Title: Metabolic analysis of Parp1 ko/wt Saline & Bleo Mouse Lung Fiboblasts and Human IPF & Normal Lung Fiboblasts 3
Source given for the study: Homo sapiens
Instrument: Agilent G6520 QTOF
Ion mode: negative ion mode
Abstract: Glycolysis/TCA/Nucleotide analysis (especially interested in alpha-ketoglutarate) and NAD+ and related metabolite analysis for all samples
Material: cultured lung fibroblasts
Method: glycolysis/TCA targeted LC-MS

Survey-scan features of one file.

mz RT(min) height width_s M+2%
263.054 10.64 9.8e2 13 -
176.041 10.64 9.6e2 17 -
241.216 10.66 1.1e3 5 -
252.086 10.66 8.7e2 28 -
426.156 10.66 6.5e2 29 -
423.091 10.68 8.1e2 8 -
365.130 10.68 7.0e2 14 -
258.148 10.68 6.2e2 7 -
174.991 10.69 7.1e2 66 -
276.050 10.71 6.4e2 11 -
129.092 10.71 6.1e2 8 -
129.050 10.73 1.2e3 24 -
187.101 10.73 6.4e2 7 -
227.103 10.74 1.0e3 14 -
137.036 10.74 6.4e2 11 -
263.051 10.78 1.4e3 26 -
192.031 10.78 8.0e2 10 -
208.934 10.79 1.2e3 12 -
339.030 10.79 9.0e2 11 -
1007.993 10.79 8.3e2 56 -
271.154 10.79 7.7e2 13 -
316.064 10.79 7.0e2 20 -
136.890 10.79 6.7e2 8 -
263.053 10.81 1.4e3 7 -
217.114 10.81 9.7e2 13 -
364.124 10.81 8.6e2 10 -
982.287 10.81 7.9e2 11 -
327.013 10.81 7.8e2 17 -
264.108 10.81 7.5e2 22 -
161.993 10.84 7.6e2 21 -
285.096 10.84 7.1e2 4 -
258.144 10.84 6.7e2 10 -
232.923 10.84 6.3e2 11 -
357.930 10.84 5.5e2 29 -
1005.969 10.86 1.3e3 43 -
856.978 10.86 1.3e3 21 -
1034.989 10.86 5.6e2 55 -
881.028 10.88 1.4e3 7 -
267.072 10.88 1.1e3 10 -
978.975 10.88 8.4e2 88 -
